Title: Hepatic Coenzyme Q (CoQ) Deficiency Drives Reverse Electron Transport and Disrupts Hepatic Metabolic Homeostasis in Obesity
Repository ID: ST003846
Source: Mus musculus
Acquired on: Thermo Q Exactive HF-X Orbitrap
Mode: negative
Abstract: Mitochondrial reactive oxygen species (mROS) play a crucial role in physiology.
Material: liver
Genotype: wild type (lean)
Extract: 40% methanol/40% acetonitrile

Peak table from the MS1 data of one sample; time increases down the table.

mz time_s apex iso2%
523.965 262 3.1e4 -
123.981 262 2.4e4 -
458.971 262 2.3e4 -
261.029 262 2.2e4 -
252.945 262 1.9e4 -
164.000 264 2.0e5 -
121.030 264 1.6e5 -
178.944 264 1.4e5 -
124.033 264 1.4e5 -
310.997 264 1.1e5 -
564.997 264 8.6e4 -
457.993 264 6.0e4 -
238.877 264 4.4e4 -
236.879 264 4.3e4 -
176.949 264 4.2e4 -
180.943 264 4.0e4 -
236.950 264 4.0e4 -
187.098 264 3.7e4 -
690.013 264 3.1e4 -
99.926 264 3.1e4 -
252.066 264 2.9e4 -
711.995 264 2.7e4 -
236.916 264 2.6e4 -
194.069 264 2.4e4 -
604.990 264 2.4e4 -
238.948 264 2.3e4 -
203.853 264 2.2e4 -
272.003 264 1.8e4 -
268.851 264 1.8e4 -
270.850 264 1.7e4 -
521.033 265 1.2e5 -
316.034 265 1.1e5 -
543.015 265 1.0e5 -
124.083 265 9.5e4 -
124.019 265 5.4e4 -
668.030 265 5.1e4 -
135.093 265 4.6e4 -
419.996 265 3.2e4 -
793.047 265 2.7e4 -
815.028 265 2.7e4 -
545.010 265 2.4e4 -
236.759 266 1.1e5 -
499.051 266 8.9e4 -
646.048 266 5.3e4 -
396.019 266 3.9e4 -
624.066 266 3.4e4 -
771.065 266 3.2e4 -
175.073 266 2.3e4 -
408.083 266 2.3e4 -
523.029 266 2.0e4 -
124.032 267 1.8e5 -
123.957 267 9.6e4 -
124.057 267 7.9e4 -
143.916 267 6.5e4 -
81.953 267 3.9e4 -
298.024 267 3.8e4 -
411.984 267 2.9e4 -
501.047 267 1.8e4 -
103.957 268 2.0e5 -
123.982 268 1.9e5 -
149.945 268 1.5e5 -
149.108 268 1.2e5 -
105.955 268 8.8e4 -
123.931 268 7.5e4 -
347.113 268 6.4e4 -
265.075 268 4.4e4 -
118.005 268 4.3e4 -
124.068 268 4.2e4 -
165.019 268 4.0e4 -
616.131 268 3.1e4 -
638.112 268 3.0e4 -
321.087 268 2.8e4 -
123.986 268 2.8e4 -
124.023 268 2.8e4 -
222.098 268 2.7e4 -
124.028 268 2.4e4 -
205.160 268 1.9e4 -
250.022 268 1.7e4 -
269.889 270 2.1e5 -
513.097 270 4.4e4 -
125.072 270 4.1e4 -
273.886 270 4.1e4 -
145.062 270 3.9e4 -
123.667 270 3.6e4 -
124.350 270 3.3e4 -
283.068 270 3.1e4 -
124.070 270 2.9e4 -
169.062 270 2.2e4 -
134.894 270 2.2e4 -
127.051 270 2.0e4 -
200.119 270 2.0e4 -
535.079 271 3.0e4 -
124.025 271 2.1e4 -
81.046 271 1.8e4 -
124.033 272 1.3e5 -
102.056 272 4.5e4 -
241.086 272 4.4e4 -
334.069 272 4.0e4 -
238.757 272 2.1e4 -
293.971 274 2.4e4 -
212.091 275 1.3e5 -
287.052 275 5.2e4 -
277.084 275 4.2e4 -
111.020 276 2.5e4 -
170.080 276 2.0e4 -
76.970 278 2.1e5 -
82.030 278 1.2e5 -
226.996 278 7.0e4 -
95.980 278 5.3e4 -
141.047 278 4.0e4 -
269.964 278 3.7e4 -
246.981 278 3.2e4 -
120.017 278 2.6e4 -
228.993 278 2.4e4 -
132.896 278 2.0e4 -
112.923 279 1.5e5 -
182.922 279 4.7e4 -
226.013 279 2.5e4 -
204.971 279 2.4e4 -
351.967 279 2.0e4 -
180.942 281 3.5e4 -
393.978 281 2.3e4 -
263.013 281 2.1e4 -
121.030 283 1.8e5 -
103.957 283 1.6e5 -
123.982 283 1.1e5 -
173.958 283 1.0e5 -
179.038 283 6.5e4 -
311.975 283 5.3e4 -
181.917 283 4.8e4 -
140.986 283 4.6e4 -
272.883 283 4.3e4 -
195.906 283 4.2e4 -
328.006 283 4.2e4 -
181.966 283 4.0e4 -
96.977 283 3.3e4 -
219.176 283 3.2e4 -
411.109 283 2.7e4 -
155.947 283 2.6e4 -
416.961 283 2.6e4 -
458.971 283 2.5e4 -
210.932 283 2.4e4 -
114.934 283 2.3e4 -
523.965 283 2.0e4 -
378.108 283 1.8e4 -
84.009 287 4.8e4 -
180.943 287 2.7e4 -
127.001 287 2.6e4 -
338.999 287 1.8e4 -
182.922 288 4.3e4 -
142.998 288 4.1e4 -
393.000 288 3.8e4 -
124.062 288 2.1e4 -
208.985 290 1.1e5 -
196.994 290 1.0e5 -
232.925 290 9.1e4 -
115.077 290 6.1e4 -
345.097 290 6.0e4 -
208.935 290 5.9e4 -
198.990 290 3.3e4 -
460.143 290 3.1e4 -
234.921 290 2.9e4 -
156.943 290 2.6e4 -
452.020 290 2.2e4 -
124.033 291 1.6e5 -
357.939 291 3.6e4 -
175.953 291 2.4e4 -
230.047 291 2.4e4 -
236.953 291 2.3e4 -
138.020 291 2.1e4 -
150.040 291 2.0e4 -
286.912 291 1.8e4 -
126.012 292 2.1e5 -
123.932 293 1.0e5 -
370.017 293 4.5e4 -
132.840 293 3.2e4 -
257.974 293 3.0e4 -
155.874 295 2.0e5 -
84.009 295 1.1e5 -
82.030 295 8.5e4 -
182.922 295 5.4e4 -
123.946 295 4.3e4 -
446.003 295 3.8e4 -
124.024 295 3.0e4 -
301.964 295 2.9e4 -
124.069 295 2.8e4 -
124.068 295 2.7e4 -
295.040 295 2.6e4 -
276.036 295 2.1e4 -
299.969 296 1.9e5 -
340.020 296 1.0e5 -
298.972 296 8.2e4 36
139.026 296 5.0e4 -
279.930 296 4.6e4 -
124.350 296 3.9e4 -
453.927 296 2.1e4 -
342.016 296 2.0e4 -
166.029 298 2.1e5 -
221.906 298 1.1e5 -
123.957 298 1.0e5 -
